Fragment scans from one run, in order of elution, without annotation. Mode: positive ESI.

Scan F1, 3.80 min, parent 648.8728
tall, > 50 %	103.0373
medium, 10–50 %	87.0423; 89.0567; 131.0827; 133.0826; 147.0635; 177.1106; 207.1206; 217.1037; 235.1179; 281.1691; 302.6801; 305.1514; 647.3328

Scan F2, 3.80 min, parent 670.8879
tall, > 50 %	103.0366
medium, 10–50 %	89.0580; 124.0792; 133.0839; 147.0637; 151.0661; 175.0960; 177.1080; 191.0903; 195.0920; 235.1163; 302.6770; 670.8837
short, ≤ 10 %	173.0768

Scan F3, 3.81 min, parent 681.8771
tall, > 50 %	103.0377; 679.4005; 679.9003; 681.8811
medium, 10–50 %	87.0419; 89.0588; 124.0794; 131.0686; 133.0843; 147.0627; 177.1100; 191.0903; 235.1156; 670.8873

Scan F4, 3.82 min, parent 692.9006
tall, > 50 %	103.0369; 133.0834
medium, 10–50 %	87.0429; 89.0579; 124.0787; 147.0617; 173.0793; 177.1094; 191.0919; 235.1151; 279.1444; 281.1653; 283.1410; 692.8961

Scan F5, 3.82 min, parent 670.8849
tall, > 50 %	103.0377
medium, 10–50 %	87.0406; 89.0586; 102.0638; 133.0858; 147.0637; 177.1090; 191.0908; 209.1219; 235.1154; 272.1553; 295.1751; 323.1715; 669.3780

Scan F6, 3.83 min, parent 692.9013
tall, > 50 %	103.0368
medium, 10–50 %	87.0429; 89.0583; 117.0899; 121.0881; 133.0826; 147.0616; 177.1111; 191.0903; 235.1162; 259.1527; 302.6812; 324.6909; 692.9009

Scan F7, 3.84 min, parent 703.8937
tall, > 50 %	103.0363; 701.4164; 701.9158; 703.8895
medium, 10–50 %	89.0582; 133.0832; 147.0629; 177.1098; 191.0898; 235.1152
short, ≤ 10 %	87.0432; 103.0729; 173.0783; 279.1459

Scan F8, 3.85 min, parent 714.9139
tall, > 50 %	103.0367
medium, 10–50 %	89.0581; 117.0873; 133.0844; 177.1039; 191.0903; 235.1137; 237.1429; 243.1472; 259.1549; 261.1313; 302.6709; 712.4249; 714.9235

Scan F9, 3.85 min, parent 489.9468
tall, > 50 %	89.0581; 103.0367; 124.0793; 133.0844; 177.1086
medium, 10–50 %	87.0422; 131.0674; 146.0933; 147.0637; 151.0669; 173.0789; 195.0905; 199.1243; 221.1357

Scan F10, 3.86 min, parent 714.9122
tall, > 50 %	103.0371
medium, 10–50 %	87.0402; 89.0598; 133.0849; 147.0612; 155.0770; 177.1101; 191.0874; 195.1038; 235.1180; 259.1542; 324.6982; 390.7331; 714.9117

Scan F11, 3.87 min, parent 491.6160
tall, > 50 %	89.0579; 103.0377; 133.0853
medium, 10–50 %	87.0417; 103.0740; 124.0796; 146.0927; 151.0634; 173.0755; 177.1128; 190.1173; 195.0882; 199.1228; 217.1058

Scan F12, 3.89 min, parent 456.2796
tall, > 50 %	103.0374; 169.1205; 279.1412
medium, 10–50 %	147.0645; 177.1082; 191.0904; 235.1150; 297.1506; 363.2421; 393.2458; 421.2466; 439.2483; 440.2778; 456.2776

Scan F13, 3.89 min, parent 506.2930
tall, > 50 %	89.0579; 103.0374
medium, 10–50 %	87.0421; 102.0665; 103.0732; 124.0800; 133.0845; 146.0928; 147.0634; 173.0775; 177.1100; 195.0921; 217.1069; 221.1355

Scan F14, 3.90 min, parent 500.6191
tall, > 50 %	89.0582; 103.0370; 133.0835
medium, 10–50 %	87.0411; 102.0681; 131.0683; 147.0643; 173.0779; 177.1098; 190.1178; 199.1263; 217.1025; 221.1347; 345.1390

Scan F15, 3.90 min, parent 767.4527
tall, > 50 %	89.0571; 103.0376; 767.4528
medium, 10–50 %	87.0422; 123.0774; 133.0608; 133.0846; 137.0751; 147.0607; 149.0912; 151.0672; 177.1143; 279.1654; 758.9475

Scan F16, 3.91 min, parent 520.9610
tall, > 50 %	89.0584; 103.0377; 133.0849; 177.1122
medium, 10–50 %	87.0425; 102.0667; 124.0780; 146.0912; 168.1016; 173.0766; 195.0938; 217.1047; 235.1140; 239.1172

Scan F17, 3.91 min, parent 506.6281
tall, > 50 %	103.0373
medium, 10–50 %	80.0528; 89.0583; 102.0678; 124.0790; 133.0838; 146.0904; 147.0636; 151.0632; 163.0956; 175.0940; 177.1107; 212.1309; 217.1084

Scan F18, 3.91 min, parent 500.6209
tall, > 50 %	89.0573; 103.0368; 133.0836; 177.1109
medium, 10–50 %	80.0538; 87.0425; 102.0656; 103.0732; 124.0782; 146.0934; 147.0696; 190.1205; 195.0937; 221.1340

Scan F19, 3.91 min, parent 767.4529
tall, > 50 %	103.0377; 767.4585
medium, 10–50 %	81.0328; 83.0482; 89.0579; 91.0520; 117.0683; 133.0631; 133.0842; 147.0636; 151.0747; 173.0772; 287.1523; 765.7097

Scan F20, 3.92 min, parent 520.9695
tall, > 50 %	103.0367
medium, 10–50 %	80.0536; 89.0579; 102.0658; 124.0791; 133.0839; 146.0932; 147.0619; 151.0648; 173.0796; 177.1097; 195.0931; 217.1073; 235.1145

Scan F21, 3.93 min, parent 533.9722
tall, > 50 %	89.0578; 103.0370; 133.0835
medium, 10–50 %	87.0419; 102.0679; 124.0797; 131.0678; 146.0940; 173.0798; 177.1088; 195.0888; 221.1375; 239.1188; 261.1284

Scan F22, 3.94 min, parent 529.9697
tall, > 50 %	103.0369; 133.0844
medium, 10–50 %	87.0425; 89.0581; 102.0664; 103.0730; 124.0766; 131.0674; 155.0969; 168.1049; 177.1111; 184.0984; 206.1131; 221.1414

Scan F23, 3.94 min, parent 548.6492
tall, > 50 %	89.0577; 103.0365
medium, 10–50 %	80.0537; 87.0416; 102.0668; 124.0800; 133.0850; 147.0642; 151.0654; 155.1007; 177.1115; 199.1240; 217.1017; 239.1148

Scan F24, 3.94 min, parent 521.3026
tall, > 50 %	89.0572; 103.0370; 133.0842; 177.1091
medium, 10–50 %	87.0426; 103.0709; 124.0779; 146.0929; 151.0630; 155.0981; 173.0751; 190.1148; 221.1346; 235.1166

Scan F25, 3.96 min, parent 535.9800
tall, > 50 %	89.0581; 103.0378; 133.0837
medium, 10–50 %	102.0660; 104.0407; 146.0931; 147.0615; 163.0978; 168.1086; 173.0783; 177.1143; 195.0925; 261.1303; 265.1639

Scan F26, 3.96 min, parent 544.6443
tall, > 50 %	89.0591; 103.0362; 133.0845; 177.1091
medium, 10–50 %	87.0409; 124.0794; 131.0692; 146.0922; 147.0645; 173.0753; 190.1169; 195.0932; 221.1377; 250.1379

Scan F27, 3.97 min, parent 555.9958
tall, > 50 %	103.0373
medium, 10–50 %	80.0524; 89.0584; 117.0880; 124.0783; 133.0831; 146.0933; 147.0634; 168.1065; 177.1107; 221.1400; 235.1130; 239.1174
short, ≤ 10 %	217.1044

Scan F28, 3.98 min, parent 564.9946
tall, > 50 %	89.0581; 103.0374; 133.0846
medium, 10–50 %	87.0429; 124.0803; 168.1051; 173.0773; 177.1109; 191.0898; 195.0925; 221.1362; 228.1274; 235.1187; 563.3132

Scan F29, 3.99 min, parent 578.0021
tall, > 50 %	89.0577; 103.0371; 133.0857; 177.1112
medium, 10–50 %	87.0424; 103.0750; 124.0821; 131.0680; 146.0932; 191.0899; 199.1247; 221.1331; 235.1130; 239.1179

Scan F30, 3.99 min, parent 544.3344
tall, > 50 %	103.0373; 133.0835; 177.1098; 544.3314
medium, 10–50 %	89.0575; 102.0653; 146.0937; 147.0642; 169.1222; 207.1205; 221.1385; 228.1273; 235.1128; 243.1455

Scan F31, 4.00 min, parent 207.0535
tall, > 50 %	179.0580; 207.0539
medium, 10–50 %	180.0602
short, ≤ 10 %	128.0460; 139.0549; 152.0488; 153.0549; 157.0787; 167.0078; 172.0578; 173.1125; 197.0690

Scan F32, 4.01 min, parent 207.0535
tall, > 50 %	179.0588; 207.0543
short, ≤ 10 %	84.9565; 109.0642; 121.0665; 124.0572; 140.0775; 152.0465; 158.9979; 171.0556; 180.0551; 197.0687; 198.0770; 203.0509

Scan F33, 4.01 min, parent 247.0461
tall, > 50 %	247.0438
medium, 10–50 %	124.0871
short, ≤ 10 %	172.9443; 220.0422

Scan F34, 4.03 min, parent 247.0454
tall, > 50 %	247.0435
medium, 10–50 %	124.0809
short, ≤ 10 %	153.0491; 209.0927; 216.1896; 229.1965

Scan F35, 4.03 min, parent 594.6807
tall, > 50 %	103.0361; 133.0838
medium, 10–50 %	80.0536; 87.0429; 89.0580; 115.0743; 131.0670; 146.0906; 155.0992; 168.1036; 177.1110; 221.1341; 250.1423; 265.1628

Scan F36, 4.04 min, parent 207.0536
tall, > 50 %	179.0581; 207.0519
medium, 10–50 %	180.0603
short, ≤ 10 %	102.9655; 107.0603; 125.0351; 127.0924; 152.0495; 153.0300; 181.0589; 197.0682

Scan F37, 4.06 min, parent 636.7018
tall, > 50 %	89.0578; 103.0373; 133.0838; 177.1099
medium, 10–50 %	80.0521; 87.0434; 102.0659; 117.0899; 124.0803; 147.0634; 173.0789; 239.1198; 265.1606; 635.0607

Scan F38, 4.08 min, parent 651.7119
tall, > 50 %	89.0585; 133.0858
medium, 10–50 %	87.0423; 103.0366; 117.0872; 146.0951; 155.0965; 177.1093; 199.1240; 212.1350; 219.1138; 239.1151; 649.2793; 651.7076

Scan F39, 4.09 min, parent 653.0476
tall, > 50 %	103.0368
medium, 10–50 %	87.0403; 89.0569; 104.0385; 133.0821; 134.0890; 177.1121; 191.0896; 199.1182; 221.1376; 243.1445; 593.3222; 641.2882; 651.3815

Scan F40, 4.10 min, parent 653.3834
tall, > 50 %	103.0373
medium, 10–50 %	89.0576; 133.0830; 177.1203; 221.1344; 235.1104; 261.1385; 293.1825; 309.1924; 346.1423; 539.2758; 650.2796; 650.3218; 651.3695

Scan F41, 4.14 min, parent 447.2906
tall, > 50 %	428.3152; 447.2910
medium, 10–50 %	429.3170
short, ≤ 10 %	89.0581; 193.1194; 280.1081; 301.1486; 339.1842; 373.2376; 392.1571; 430.3233; 431.3258; 432.2556; 440.2193

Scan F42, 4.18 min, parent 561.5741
tall, > 50 %	89.0571; 133.0837
medium, 10–50 %	80.0535; 87.0414; 102.0657; 103.0400; 115.0712; 124.0811; 130.9600; 146.0946; 177.1121; 199.1265; 221.1303; 559.2973

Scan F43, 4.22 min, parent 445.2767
tall, > 50 %	445.2763
medium, 10–50 %	138.0730; 356.1307; 359.2057; 375.3018; 400.1555; 428.3128
short, ≤ 10 %	223.1471; 224.1580; 231.1796; 243.1440; 264.0672; 341.2404; 381.2136

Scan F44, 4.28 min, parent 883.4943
tall, > 50 %	81.0315; 133.0955; 171.1168; 202.1356; 209.1539; 635.3508; 760.4285; 881.4797; 883.4976
medium, 10–50 %	123.0764; 169.1003; 173.0786; 343.1623; 431.1687

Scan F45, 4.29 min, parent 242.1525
tall, > 50 %	242.1515
medium, 10–50 %	172.0730
short, ≤ 10 %	90.9724; 123.1178; 146.0558; 159.0652; 165.0885; 171.8342; 173.0829; 200.1031; 218.9772; 221.0860; 223.1693; 240.1120

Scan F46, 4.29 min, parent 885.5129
tall, > 50 %	885.5114
medium, 10–50 %	87.0417; 125.0582; 131.0836; 135.0761; 193.1037; 273.1468; 343.1693; 369.1865; 633.3197; 760.4352; 881.4904; 882.4897; 883.4991

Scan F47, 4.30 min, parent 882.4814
tall, > 50 %	155.0665; 343.1689; 635.3495
medium, 10–50 %	105.0672; 133.0660; 149.0931; 159.0826; 193.1234; 344.1700; 415.2577; 561.3021; 632.2451; 759.4319; 882.4785

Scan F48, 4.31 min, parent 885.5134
tall, > 50 %	885.5120
medium, 10–50 %	155.0695; 343.1631; 508.2421; 635.3392; 760.4282; 761.4348; 883.4980
short, ≤ 10 %	175.1078; 197.1018; 201.1235; 213.1079; 221.1169; 379.2135

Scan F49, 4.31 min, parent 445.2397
tall, > 50 %	445.2411
medium, 10–50 %	125.0601; 144.0788; 209.1543; 218.1040; 219.1148; 271.1971; 278.1400; 301.1567; 390.6534; 402.7612; 411.2841; 424.1523; 441.2526

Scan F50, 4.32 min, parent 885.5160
tall, > 50 %	885.5095
medium, 10–50 %	83.0479; 151.0737; 343.1631; 344.1752; 381.1720; 508.2517; 511.2664; 635.3423; 728.5425; 760.4360; 882.5056; 883.4987
short, ≤ 10 %	79.0534

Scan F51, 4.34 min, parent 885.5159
tall, > 50 %	883.4982; 885.5141
medium, 10–50 %	81.0309; 343.1647; 633.3369; 635.3421; 636.3479; 760.4275; 761.4304
short, ≤ 10 %	171.1011; 344.1672; 501.2951; 508.2468; 882.8047

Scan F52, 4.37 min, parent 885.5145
tall, > 50 %	883.5026; 885.5045
medium, 10–50 %	123.0739; 155.0679; 167.1044; 191.1016; 343.1625; 380.2179; 509.2514; 635.3362; 636.3437; 760.4357; 882.4980; 883.4355

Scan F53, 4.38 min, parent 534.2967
tall, > 50 %	534.2987
medium, 10–50 %	89.0557; 120.0796; 123.1170; 147.0723; 297.1492; 315.2074; 393.9589; 406.7457; 413.1433; 414.1373; 475.2888; 505.9485; 531.2825

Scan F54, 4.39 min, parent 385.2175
tall, > 50 %	385.2197
medium, 10–50 %	86.8807; 164.9844; 198.0490; 245.1293
short, ≤ 10 %	85.0256; 109.0629; 157.0271; 201.0968; 244.0650; 265.2121; 328.1451; 365.1599; 383.2586

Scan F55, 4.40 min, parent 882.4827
tall, > 50 %	131.0805; 135.0771; 147.0788; 175.1093; 191.0880; 193.0984; 209.1254; 377.2105; 506.1705; 509.2489; 561.3245; 633.3221; 642.4067; 760.4371

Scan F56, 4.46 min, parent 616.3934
tall, > 50 %	87.0427; 89.0579; 124.0807; 153.1315; 212.9153; 246.9156; 289.9414; 329.9578; 331.9539; 425.0972; 475.9955; 540.0157; 558.0131
medium, 10–50 %	373.9654

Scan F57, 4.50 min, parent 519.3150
tall, > 50 %	519.3149
medium, 10–50 %	517.2963
short, ≤ 10 %	88.0418; 89.0630; 131.0743; 158.0887; 195.1206; 218.1042; 221.1424; 447.2945; 448.2937; 459.2933; 479.4597; 516.2745

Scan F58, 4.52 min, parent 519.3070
tall, > 50 %	517.3010; 519.3076
medium, 10–50 %	93.0673; 195.1219; 255.0933; 296.2032; 326.2955; 399.2361; 447.2928; 459.2911; 499.3084
short, ≤ 10 %	102.0647; 124.0768; 250.0756

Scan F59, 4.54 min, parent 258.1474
tall, > 50 %	258.1460
medium, 10–50 %	162.0532; 198.0917
short, ≤ 10 %	84.0789; 141.9980; 160.0721; 174.0466; 183.0700; 185.0364; 198.0583; 199.0950; 200.1008; 211.0993; 212.1067

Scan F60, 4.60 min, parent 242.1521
tall, > 50 %	242.1517
medium, 10–50 %	184.0728; 185.0787
short, ≤ 10 %	85.1025; 121.0677; 155.0655; 158.0617; 159.0654; 159.1196; 168.0786; 172.0750; 207.0150; 207.1339; 223.1320

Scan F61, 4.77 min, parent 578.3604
tall, > 50 %	505.3333; 578.3634
medium, 10–50 %	89.0594; 128.1130; 195.0914; 232.1304; 297.1204; 336.0990; 431.3772; 476.3085; 506.3300; 506.9659; 575.3210; 575.3652

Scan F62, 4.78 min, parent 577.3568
tall, > 50 %	577.3572
medium, 10–50 %	505.3404
short, ≤ 10 %	93.0755; 133.0834; 141.0874; 181.1596; 221.1165; 291.1674; 298.0875; 316.1468; 323.2250; 366.2087; 506.3250; 574.4028

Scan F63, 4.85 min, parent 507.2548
tall, > 50 %	507.2573
medium, 10–50 %	121.1013; 505.3437
short, ≤ 10 %	123.1117; 147.1089; 202.1628; 235.1730; 241.1501; 245.1794; 261.0579; 279.1592; 439.3564; 491.1846; 505.2726

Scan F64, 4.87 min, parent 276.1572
tall, > 50 %	125.0932; 258.1479; 274.2721; 276.1580
medium, 10–50 %	97.0987; 127.1086; 132.0428; 134.0596; 146.0585; 160.0364; 162.0538; 176.0713; 178.0497; 259.1508

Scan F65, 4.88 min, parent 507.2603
tall, > 50 %	507.2608
medium, 10–50 %	89.0564; 180.8178; 229.0246; 505.3246
short, ≤ 10 %	133.0823; 320.1189; 432.1938; 449.2119; 458.1994; 469.3330; 473.3011; 494.2899; 505.3024

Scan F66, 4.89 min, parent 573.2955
tall, > 50 %	298.1374
medium, 10–50 %	221.1378; 296.2480; 299.1416; 503.3235
short, ≤ 10 %	81.0690; 161.1280; 271.0868; 301.1755; 363.1454; 411.1510; 453.2646; 506.8245; 570.5794

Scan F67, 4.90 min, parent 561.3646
tall, > 50 %	561.3726
medium, 10–50 %	121.1037; 122.0680; 171.0761; 193.0907; 226.1484; 234.1805; 264.0431; 398.1651; 546.3105; 559.3187
short, ≤ 10 %	129.0947; 195.2259; 405.7553

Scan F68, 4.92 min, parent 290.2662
tall, > 50 %	290.2690
medium, 10–50 %	242.2469
short, ≤ 10 %	88.0737; 110.0702; 122.0830; 149.1310; 167.0345; 210.2214; 243.2459; 258.1497; 267.0453; 272.2680; 280.1494; 285.8895

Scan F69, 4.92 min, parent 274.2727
tall, > 50 %	274.2739
medium, 10–50 %	258.1448
short, ≤ 10 %	89.0040; 97.0989; 116.0481; 117.0569; 123.0792; 132.0418; 174.0533; 184.0750; 192.1424; 241.1177; 245.2559; 256.2610

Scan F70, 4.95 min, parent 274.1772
tall, > 50 %	274.1775
medium, 10–50 %	106.0824; 186.0920; 256.2615
short, ≤ 10 %	156.8018; 159.0653; 161.9063; 162.0550; 172.0730; 200.1051; 226.1277; 231.2486; 237.2207; 254.2115

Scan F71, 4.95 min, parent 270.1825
tall, > 50 %	270.1826
medium, 10–50 %	85.0611; 159.0641
short, ≤ 10 %	134.9410; 141.1263; 147.1140; 156.0823; 184.0755; 186.0899; 206.9955; 233.1906; 246.8730; 254.2325; 255.1963

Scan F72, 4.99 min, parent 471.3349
tall, > 50 %	171.1367
medium, 10–50 %	453.3058
short, ≤ 10 %	123.1188; 133.0822; 135.1195; 161.1326; 172.1359; 177.0871; 196.1277; 204.1379; 287.0443; 426.1582; 435.3152; 454.3087

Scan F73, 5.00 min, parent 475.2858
tall, > 50 %	475.2892
medium, 10–50 %	473.3026
short, ≤ 10 %	145.0979; 171.1302; 287.1812; 412.1219; 413.0957; 423.1822; 430.1351; 435.1350; 441.3280; 457.2958; 458.2904; 473.1573

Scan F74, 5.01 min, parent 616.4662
tall, > 50 %	117.0887; 243.9358; 245.9309; 287.9461; 309.9499; 321.1436; 475.9973; 477.9853; 540.0027; 558.0201; 616.4714
medium, 10–50 %	210.9185; 212.9103; 228.9049

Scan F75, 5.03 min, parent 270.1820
tall, > 50 %	270.1832
medium, 10–50 %	111.1136; 172.0762; 184.0659; 251.1964; 268.1722
short, ≤ 10 %	111.0237; 139.0329; 139.0747; 159.0670; 171.0698; 173.0736; 185.0782; 211.1621

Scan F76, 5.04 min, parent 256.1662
tall, > 50 %	256.1679
medium, 10–50 %	159.0667; 172.0747; 184.0760; 185.0771
short, ≤ 10 %	127.8688; 134.0863; 139.1120; 141.0890; 160.0724; 186.0846; 198.0920; 236.9626; 239.1465

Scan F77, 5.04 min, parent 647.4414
tall, > 50 %	171.1353
medium, 10–50 %	647.4398
short, ≤ 10 %	89.0549; 126.0688; 127.1086; 133.0836; 172.1389; 173.0706; 182.0886; 335.1766; 418.1492; 629.4109; 643.3175; 644.0073

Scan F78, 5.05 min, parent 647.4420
tall, > 50 %	171.1366
medium, 10–50 %	133.0856; 647.4375
short, ≤ 10 %	87.0440; 89.0564; 172.1419; 182.9973; 275.1115; 316.1906; 325.2699; 340.2248; 409.7568; 603.2658; 629.4143

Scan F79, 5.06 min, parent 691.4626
tall, > 50 %	171.1377
medium, 10–50 %	89.0583; 172.1385; 691.4631
short, ≤ 10 %	188.0956; 211.1105; 245.0903; 317.7043; 391.1475; 411.9059; 432.2747; 656.2775; 671.2820; 673.4163

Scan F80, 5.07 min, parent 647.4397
tall, > 50 %	171.1368
medium, 10–50 %	89.0598; 172.1393; 647.4366
short, ≤ 10 %	133.0874; 321.2044; 325.2740; 347.6889; 355.1253; 425.3508; 629.4054; 639.3604; 644.3058; 645.3827

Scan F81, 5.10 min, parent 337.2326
tall, > 50 %	337.2374
medium, 10–50 %	242.2522; 335.2272; 335.3023
short, ≤ 10 %	104.0214; 123.1127; 167.0611; 197.0609; 222.9754; 249.1798; 251.8409; 256.2129; 275.2271; 309.1718

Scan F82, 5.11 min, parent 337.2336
tall, > 50 %	337.2334
medium, 10–50 %	221.1436; 335.2961
short, ≤ 10 %	95.0828; 128.0510; 129.0656; 140.0216; 158.9804; 188.0714; 237.1453; 257.0570; 281.2425; 291.2147; 320.2315

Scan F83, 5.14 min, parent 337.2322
tall, > 50 %	337.2336
medium, 10–50 %	175.0632; 221.1890; 335.2142
short, ≤ 10 %	91.0543; 166.1240; 171.1362; 184.1188; 211.0412; 220.0852; 241.9503; 250.1522; 299.1681; 335.2897

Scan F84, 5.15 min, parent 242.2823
tall, > 50 %	242.2811
medium, 10–50 %	161.0998; 181.1577
short, ≤ 10 %	113.0902; 117.0640; 121.0997; 133.0754; 181.1242; 184.1975; 186.0893; 203.1038

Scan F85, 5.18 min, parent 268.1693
tall, > 50 %	268.1663
medium, 10–50 %	98.9814; 159.0652; 184.0731; 210.0910
short, ≤ 10 %	146.0595; 158.0576; 172.0760; 183.0677; 185.0785; 193.1611; 197.0757; 225.1154; 251.1262

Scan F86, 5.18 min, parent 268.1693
tall, > 50 %	268.1679
medium, 10–50 %	211.1006
short, ≤ 10 %	98.9854; 100.9872; 172.0778; 183.0635; 184.0760; 185.0879; 196.0708; 197.0707; 198.0868; 210.0904; 212.0953; 251.2065

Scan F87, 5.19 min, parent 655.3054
tall, > 50 %	357.1494
medium, 10–50 %	103.0729; 133.0842; 299.2490; 321.1409; 325.2375; 343.1274; 344.1330; 355.1330; 356.8401; 359.1689; 503.3269; 577.0598; 653.3231

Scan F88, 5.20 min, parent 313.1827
tall, > 50 %	295.2336; 313.1797
medium, 10–50 %	89.1049; 101.0189; 105.0745; 148.1168; 173.0926; 179.0966; 183.0918; 205.0816; 231.1699; 243.8853; 311.2245; 311.2588

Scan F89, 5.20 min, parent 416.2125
tall, > 50 %	119.0833
medium, 10–50 %	120.0857; 135.0793
short, ≤ 10 %	99.0427; 117.0731; 129.0506; 130.0555; 136.0838; 147.0641; 373.1116; 391.1403; 407.7354; 414.1547; 416.2144

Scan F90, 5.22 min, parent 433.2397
tall, > 50 %	119.0834
medium, 10–50 %	135.0784; 281.1363; 415.2103; 416.2154
short, ≤ 10 %	120.0878; 129.0511; 240.9844; 282.1405; 369.1385; 387.1541; 405.1652; 424.1805; 428.1768

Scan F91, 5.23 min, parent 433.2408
tall, > 50 %	119.0842; 135.0783
medium, 10–50 %	120.0874; 281.1369; 415.2126; 416.2104
short, ≤ 10 %	107.0846; 129.0520; 136.0831; 147.0626; 258.9961; 282.1397; 405.1585; 423.1703

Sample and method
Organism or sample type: Homo sapiens
Mass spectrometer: maXis
Study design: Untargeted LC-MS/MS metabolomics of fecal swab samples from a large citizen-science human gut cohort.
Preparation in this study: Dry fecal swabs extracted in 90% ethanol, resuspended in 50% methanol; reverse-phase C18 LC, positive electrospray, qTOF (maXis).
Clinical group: unhealthy (not otherwise specified)
Material: feces
Extract: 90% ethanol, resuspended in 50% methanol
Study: AmericanGut3K dataset
